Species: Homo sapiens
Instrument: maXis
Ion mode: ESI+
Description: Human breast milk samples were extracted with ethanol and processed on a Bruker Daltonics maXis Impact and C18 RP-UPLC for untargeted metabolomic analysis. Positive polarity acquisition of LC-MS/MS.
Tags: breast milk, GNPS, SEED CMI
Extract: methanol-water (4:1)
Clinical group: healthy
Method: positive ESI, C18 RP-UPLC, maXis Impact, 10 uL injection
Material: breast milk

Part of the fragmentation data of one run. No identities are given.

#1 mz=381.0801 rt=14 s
# STRONG [over 20%]
381.0795
# WEAK [up to 20%]
245.0539; 263.0607; 305.0704

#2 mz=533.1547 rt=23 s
# STRONG [over 20%]
191.0386; 263.0596; 272.0645; 281.0718; 353.0925; 362.0974
# WEAK [up to 20%]
182.0337; 200.0456; 279.0385; 321.0463

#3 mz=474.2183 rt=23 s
# STRONG [over 20%]
86.0982; 132.1026
# WEAK [up to 20%]
127.0407; 133.1062; 145.0513

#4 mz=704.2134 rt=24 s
# STRONG [over 20%]
362.0969; 365.1053
# WEAK [up to 20%]
163.0602; 325.1130; 353.0909; 366.1097

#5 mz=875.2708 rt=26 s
# STRONG [over 20%]
362.0975
# WEAK [up to 20%]
353.0925; 363.0999; 533.1539; 533.6560

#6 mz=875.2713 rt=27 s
# STRONG [over 20%]
362.0969
# WEAK [up to 20%]
353.0923; 363.0999; 533.1546; 533.6525

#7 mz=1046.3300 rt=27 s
# STRONG [over 20%]
362.0974; 533.1544
# WEAK [up to 20%]
325.1120; 363.0975; 365.1066; 533.6591; 534.1582

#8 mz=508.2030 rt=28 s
# STRONG [over 20%]
120.0808; 166.0857
# WEAK [up to 20%]
121.0859; 131.0504; 145.0479; 149.0653; 167.0889; 365.1061

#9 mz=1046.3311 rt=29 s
# STRONG [over 20%]
362.0979; 533.1554
# WEAK [up to 20%]
325.1151; 343.1216; 363.0987; 365.1041; 533.6567; 534.1548

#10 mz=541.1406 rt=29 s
# STRONG [over 20%]
276.9994; 365.1054; 379.0324; 397.0443
# WEAK [up to 20%]
97.0298; 163.0611; 216.9797; 279.0008; 295.0128; 337.0217

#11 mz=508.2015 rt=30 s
# STRONG [over 20%]
120.0806; 166.0861
# WEAK [up to 20%]
121.0840; 149.0593; 167.0881; 365.1036

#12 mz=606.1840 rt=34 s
# STRONG [over 20%]
191.0387; 264.0690; 272.0655; 344.0862; 353.0912; 362.0959
# WEAK [up to 20%]
200.0407; 263.0575; 281.0808; 365.1011

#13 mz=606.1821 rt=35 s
# STRONG [over 20%]
200.0461; 264.0698; 272.0640; 353.0894; 362.0967
# WEAK [up to 20%]
191.0376; 344.0883; 363.1014; 365.1145; 435.1214

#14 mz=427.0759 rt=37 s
# STRONG [over 20%]
261.0310; 279.0375
# WEAK [up to 20%]
161.0104; 177.0077; 182.9984; 189.0085; 201.0080; 213.0111; 219.0172; 237.0311

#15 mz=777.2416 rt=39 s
# STRONG [over 20%]
276.9981; 362.0970; 433.0194; 435.1258
# WEAK [up to 20%]
272.0655; 273.0693; 337.0201; 365.1010; 397.0435; 436.1274

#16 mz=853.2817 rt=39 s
# STRONG [over 20%]
204.0893; 511.1628
# WEAK [up to 20%]
365.1076; 366.1404; 512.1753; 513.1733

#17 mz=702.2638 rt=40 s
# STRONG [over 20%]
163.0604; 362.0971; 365.1043
# WEAK [up to 20%]
145.0492; 272.0653; 281.0723; 325.1125; 353.0918; 363.1012

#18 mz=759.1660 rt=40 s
# STRONG [over 20%]
261.0281; 279.0411; 321.0505; 435.0563; 437.0558; 483.1028; 603.1483; 604.1472
# WEAK [up to 20%]
419.0471; 436.0590

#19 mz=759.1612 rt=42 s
# STRONG [over 20%]
261.0272; 279.0397; 321.0525; 417.0503; 435.0556; 437.0578; 483.1001; 603.1401
# WEAK [up to 20%]
393.0670; 484.1033

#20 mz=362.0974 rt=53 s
# STRONG [over 20%]
97.0307; 116.9825; 136.9395; 189.0100; 213.0009; 230.9677; 270.9206; 273.0235; 279.0426; 347.0971

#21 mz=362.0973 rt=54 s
# STRONG [over 20%]
105.0339; 127.0402; 140.0193; 161.0112; 187.0275; 201.0075; 237.0226; 272.9053; 279.0980; 347.1007

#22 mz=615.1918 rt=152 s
# STRONG [over 20%]
337.1057
# WEAK [up to 20%]
301.0693; 302.0734; 303.0744; 338.1045; 339.1068

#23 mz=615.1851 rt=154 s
# STRONG [over 20%]
337.1051; 338.1077
# WEAK [up to 20%]
301.0735

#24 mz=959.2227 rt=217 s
# STRONG [over 20%]
211.1440; 286.1765
# WEAK [up to 20%]
183.1506; 184.1514; 189.1206; 287.1794; 385.2419; 830.9106; 858.6579; 858.8887

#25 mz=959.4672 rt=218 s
# STRONG [over 20%]
286.1758
# WEAK [up to 20%]
143.1209; 183.1492; 189.1269; 211.1467; 287.1800; 614.9334; 787.8737; 858.4072; 858.9200

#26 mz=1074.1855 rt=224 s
# STRONG [over 20%]
183.1505; 211.1437; 286.1768
# WEAK [up to 20%]
86.0959; 287.1776; 896.0703; 908.4185; 946.1050; 979.1398; 979.4596

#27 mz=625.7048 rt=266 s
# STRONG [over 20%]
622.0295; 623.0326
# WEAK [up to 20%]
415.9680; 456.9923; 478.9906; 540.0047; 541.0089; 558.0224; 559.0145; 624.0349

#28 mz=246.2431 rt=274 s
# STRONG [over 20%]
228.2288; 246.2401
# WEAK [up to 20%]
98.9857; 102.0934; 106.9810; 118.9917; 178.9859; 180.1735; 211.0633; 239.1357

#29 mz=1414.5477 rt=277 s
# STRONG [over 20%]
183.1491; 211.1449; 213.1598; 226.1191; 310.2124; 354.1785; 423.2950; 453.2453; 552.3156; 1414.5518

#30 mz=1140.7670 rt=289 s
# STRONG [over 20%]
183.1495; 226.1193; 323.1760; 354.1758; 355.2350; 436.2544; 624.3723; 697.3732; 1051.5896; 1052.5933

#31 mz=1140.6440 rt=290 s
# STRONG [over 20%]
226.1201; 309.1599; 323.1707; 355.2338; 436.2571; 511.2837; 624.3799; 697.3739; 862.4800; 1051.5900

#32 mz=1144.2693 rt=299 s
# STRONG [over 20%]
183.1497; 226.1172; 323.1710; 327.1606; 436.2579; 453.2411; 624.3754; 1060.6233
# WEAK [up to 20%]
211.1428; 598.2982

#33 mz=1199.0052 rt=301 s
# STRONG [over 20%]
183.1478; 211.1469; 226.1194; 226.1538; 257.1199; 323.1782; 410.2400; 436.2517; 511.2918; 624.3674

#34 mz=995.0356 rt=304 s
# STRONG [over 20%]
183.1483; 198.1236; 211.1442; 226.1180; 245.1290; 282.1779; 354.1764; 436.2567
# WEAK [up to 20%]
339.2007; 598.3008

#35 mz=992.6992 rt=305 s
# STRONG [over 20%]
183.1495; 211.1426; 226.1189; 226.1531; 323.1697; 354.1783; 436.2543; 511.2863; 624.3718; 640.3700

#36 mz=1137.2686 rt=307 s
# STRONG [over 20%]
183.1485; 198.1213; 211.1425; 226.1192; 323.1688; 354.1813; 366.1381
# WEAK [up to 20%]
136.0765; 204.0832; 624.3638

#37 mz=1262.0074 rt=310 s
# STRONG [over 20%]
183.1484; 197.1279; 203.1219; 211.1445; 226.1190; 323.1729; 436.2545; 470.2427; 598.2966; 624.3733

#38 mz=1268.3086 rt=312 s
# STRONG [over 20%]
203.1207; 211.1441; 226.1190; 323.1763; 436.2568; 438.3084; 507.2249; 511.2944; 598.3030; 836.5215

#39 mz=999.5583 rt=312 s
# STRONG [over 20%]
183.1482; 198.1233; 211.1440; 226.1199; 268.1292; 286.1456; 323.1750; 354.1785; 453.2483; 624.3667

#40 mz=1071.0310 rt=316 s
# STRONG [over 20%]
183.1501; 197.1256; 198.1233; 211.1453; 226.1191
# WEAK [up to 20%]
245.1288; 323.1707; 437.2621; 511.2896; 624.3749

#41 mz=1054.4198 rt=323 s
# STRONG [over 20%]
183.1496; 203.1203; 211.1460; 226.1178; 354.1788; 436.2567; 511.2918
# WEAK [up to 20%]
155.1192; 169.1348; 624.3682

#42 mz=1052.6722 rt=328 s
# STRONG [over 20%]
115.0869; 183.1482; 198.1267; 211.1455; 226.1179; 227.1165; 252.1090; 282.1852; 323.1714; 422.2359

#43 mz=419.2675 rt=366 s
# STRONG [over 20%]
247.1219; 265.1324
# WEAK [up to 20%]
211.1011; 229.1098; 248.1261; 266.1355; 283.1411

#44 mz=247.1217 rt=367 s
# STRONG [over 20%]
211.1027; 229.1099; 247.1208
# WEAK [up to 20%]
98.0922; 131.0837; 152.0596; 152.9430; 165.0401; 195.1272; 205.0075

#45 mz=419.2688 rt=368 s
# STRONG [over 20%]
211.1022; 247.1212; 265.1326
# WEAK [up to 20%]
229.1131; 248.1246; 266.1373; 283.1400; 288.1489

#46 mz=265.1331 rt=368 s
# STRONG [over 20%]
211.0989; 229.1107; 247.1210; 265.1320
# WEAK [up to 20%]
165.0552; 215.0245; 225.1235; 248.1268

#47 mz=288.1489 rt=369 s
# STRONG [over 20%]
229.1102; 247.1231; 265.1312
# WEAK [up to 20%]
116.9754; 147.1385; 148.9713; 211.1058; 263.0879; 266.1356; 283.1407

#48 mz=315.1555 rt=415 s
# STRONG [over 20%]
105.0338; 149.0585; 257.1400; 275.1539; 293.1640
# WEAK [up to 20%]
167.0157; 239.1334; 276.1617; 291.1255; 294.1617

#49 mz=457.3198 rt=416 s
# STRONG [over 20%]
275.1526; 293.1635
# WEAK [up to 20%]
239.1320; 257.1424; 276.1576; 277.1852; 294.1676; 311.1724

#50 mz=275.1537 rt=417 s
# STRONG [over 20%]
239.1307; 257.1405; 275.1523
# WEAK [up to 20%]
173.0460; 189.1446; 221.1219; 223.1498; 240.1356; 258.1477

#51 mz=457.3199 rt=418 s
# STRONG [over 20%]
275.1530; 293.1624
# WEAK [up to 20%]
239.1323; 257.1420; 276.1580; 277.1865; 294.1637

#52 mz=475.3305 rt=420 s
# STRONG [over 20%]
257.1430; 275.1525; 293.1660
# WEAK [up to 20%]
239.1331; 276.1574; 311.1725

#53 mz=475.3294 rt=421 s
# STRONG [over 20%]
275.1528; 293.1643
# WEAK [up to 20%]
239.1328; 257.1429; 276.1527; 294.1679

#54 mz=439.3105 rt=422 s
# STRONG [over 20%]
257.1417; 275.1521; 293.1623
# WEAK [up to 20%]
239.1336; 276.1600; 294.1656; 311.1776

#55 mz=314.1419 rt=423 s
# STRONG [over 20%]
149.0602; 257.1456; 275.1544; 293.1655
# WEAK [up to 20%]
105.0353; 121.0993; 148.9581; 276.1562; 295.1762; 309.1398

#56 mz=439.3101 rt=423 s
# STRONG [over 20%]
257.1426; 275.1517; 276.1559; 293.1632
# WEAK [up to 20%]
239.1331; 259.8575; 269.0416; 277.1614; 311.1781; 437.1842

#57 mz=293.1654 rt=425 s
# STRONG [over 20%]
239.1324; 257.1429; 275.1540; 293.1615
# WEAK [up to 20%]
147.0667; 151.0961; 189.1317; 276.1568

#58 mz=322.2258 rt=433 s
# STRONG [over 20%]
149.0138; 167.0240; 223.0487; 267.1599; 285.1705; 303.1823; 304.1910
# WEAK [up to 20%]
131.0014; 174.9864; 285.2465

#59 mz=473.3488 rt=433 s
# STRONG [over 20%]
112.0269; 149.0114; 167.0237; 217.1250; 223.0491; 285.1725; 303.1857; 322.2219; 359.2136; 377.2201

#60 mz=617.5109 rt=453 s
# STRONG [over 20%]
168.0027; 253.0781; 290.1163; 291.2339; 331.9513; 348.1021; 349.9629; 477.9858; 539.9994; 617.5067

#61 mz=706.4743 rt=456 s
# STRONG [over 20%]
184.0732
# WEAK [up to 20%]
145.0546; 175.0975; 261.0460; 291.2430; 339.9857; 410.2052; 537.1809; 622.0198; 706.4824

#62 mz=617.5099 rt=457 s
# STRONG [over 20%]
205.1048; 269.9410; 319.2016; 433.9909; 475.9855; 477.9895; 493.1288; 540.0062; 558.0186; 617.5115

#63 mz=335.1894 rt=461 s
# STRONG [over 20%]
140.9852; 174.9892; 189.0065; 317.1796; 335.1911
# WEAK [up to 20%]
112.9903; 130.9995; 142.9799; 170.9948; 185.0103

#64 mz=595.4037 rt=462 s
# STRONG [over 20%]
317.1799; 335.1897; 336.1951
# WEAK [up to 20%]
318.1823

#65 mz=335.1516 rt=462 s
# STRONG [over 20%]
140.9845; 174.9895; 179.0182; 317.1785; 318.1896
# WEAK [up to 20%]
130.9992; 142.9993; 166.9965; 185.0110; 189.0044

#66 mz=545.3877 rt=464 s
# STRONG [over 20%]
317.1797; 335.1891; 336.1930
# WEAK [up to 20%]
301.2010; 318.1806

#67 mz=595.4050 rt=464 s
# STRONG [over 20%]
317.1785; 335.1896; 336.1954
# WEAK [up to 20%]
313.2747; 318.1817; 339.2885; 358.2097

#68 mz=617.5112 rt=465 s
# STRONG [over 20%]
540.0105; 617.5126
# WEAK [up to 20%]
335.1383; 337.2177; 341.1745; 355.2183; 415.9729; 439.2623; 475.9930; 477.9850

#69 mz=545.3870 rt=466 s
# STRONG [over 20%]
317.1775; 335.1896
# WEAK [up to 20%]
317.2197; 318.1833; 336.1954

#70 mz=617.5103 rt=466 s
# STRONG [over 20%]
540.0019; 617.5095
# WEAK [up to 20%]
184.0806; 281.0834; 335.1831; 335.3325; 341.2921; 351.9506; 477.9765; 558.0206

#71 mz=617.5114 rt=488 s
# STRONG [over 20%]
335.1668; 337.1680; 617.5132
# WEAK [up to 20%]
189.0072; 313.2740; 333.1509; 334.1699; 339.1646; 353.1792; 540.0026

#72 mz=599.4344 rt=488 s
# STRONG [over 20%]
319.1981; 337.2052; 355.2167
# WEAK [up to 20%]
320.1986; 338.2096; 356.2207

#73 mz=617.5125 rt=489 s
# STRONG [over 20%]
335.1679; 337.1659; 617.5111
# WEAK [up to 20%]
189.0088; 313.2751; 333.1496; 334.1642; 339.1627; 353.1828; 540.0059

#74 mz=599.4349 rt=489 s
# STRONG [over 20%]
319.1960; 337.2044; 355.2134
# WEAK [up to 20%]
338.2097; 339.2106; 356.2198

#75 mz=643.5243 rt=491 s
# STRONG [over 20%]
643.5276
# WEAK [up to 20%]
104.1076; 115.9618; 123.1536; 157.0934; 292.1060; 313.2128; 339.2946; 343.7261; 364.2501

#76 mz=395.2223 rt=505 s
# STRONG [over 20%]
116.9851; 148.9653; 170.9921; 173.0111; 174.9909; 177.0081; 189.0070; 191.0015; 199.0260
# WEAK [up to 20%]
143.0048

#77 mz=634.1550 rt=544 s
# STRONG [over 20%]
634.1515
# WEAK [up to 20%]
150.1373; 224.0678; 234.1166; 264.2759; 357.0668; 357.2088; 361.0278; 615.1633; 622.1635

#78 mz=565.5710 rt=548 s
# STRONG [over 20%]
282.2804; 310.3126
# WEAK [up to 20%]
225.1715; 281.2992; 283.2886; 299.3072; 300.3105; 309.3268; 311.3118; 327.3377

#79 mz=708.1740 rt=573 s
# STRONG [over 20%]
184.0739; 223.0663; 301.0665; 356.0754; 357.0677; 359.0633; 708.1720
# WEAK [up to 20%]
167.0581; 355.0720; 358.0716

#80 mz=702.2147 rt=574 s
# STRONG [over 20%]
184.0733; 223.0646; 285.0102; 299.0623; 355.0710; 356.0702; 359.0298
# WEAK [up to 20%]
225.0445; 341.0218; 373.0842

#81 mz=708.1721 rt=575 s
# STRONG [over 20%]
184.0748; 708.1663
# WEAK [up to 20%]
185.0739; 287.0091; 299.0558; 301.0606; 355.0746; 357.0654; 358.0702; 361.0348

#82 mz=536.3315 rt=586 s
# STRONG [over 20%]
253.0432; 282.2823; 309.1064; 365.1683
# WEAK [up to 20%]
254.0471; 299.3090; 307.1075; 310.1085; 363.1748; 366.1689

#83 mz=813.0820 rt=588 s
# STRONG [over 20%]
184.0735; 233.1725; 313.1993; 389.2561; 505.3399; 563.3748; 679.4551
# WEAK [up to 20%]
506.3365; 737.5002; 795.5454

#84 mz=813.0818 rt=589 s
# STRONG [over 20%]
117.0927; 175.1327; 184.0741; 447.2928; 621.4249; 679.4531
# WEAK [up to 20%]
389.2574; 563.3708; 680.4736; 795.5597

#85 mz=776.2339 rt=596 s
# STRONG [over 20%]
223.0639; 299.0635; 355.0707; 356.0762; 359.0316; 371.1027; 429.0925
# WEAK [up to 20%]
167.0547; 285.0116; 357.0698

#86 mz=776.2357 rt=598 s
# STRONG [over 20%]
223.0648; 285.0112; 299.0627; 355.0722; 356.0723; 359.0293; 371.1021
# WEAK [up to 20%]
357.0667; 373.0851; 429.0890

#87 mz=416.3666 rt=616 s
# STRONG [over 20%]
150.0672; 151.0758; 191.1072; 416.3663
# WEAK [up to 20%]
152.0811; 177.0899

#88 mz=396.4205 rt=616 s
# STRONG [over 20%]
396.4232
# WEAK [up to 20%]
102.0880; 124.0899; 144.1368; 149.0302; 267.0576; 310.3165; 327.2795; 356.1366; 394.3539

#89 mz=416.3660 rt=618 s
# STRONG [over 20%]
150.0672; 151.0763; 191.1086
# WEAK [up to 20%]
152.0818; 177.0950; 192.1117; 416.3675

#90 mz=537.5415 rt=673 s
# STRONG [over 20%]
281.2928; 282.2801; 299.3039
# WEAK [up to 20%]
119.9554; 254.2469; 283.2814; 460.8746; 537.5369

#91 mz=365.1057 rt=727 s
# STRONG [over 20%]
365.1060
# WEAK [up to 20%]
184.0769; 200.8554; 203.0452; 243.9390; 253.1269; 254.8648; 269.0952; 305.0862; 324.3600
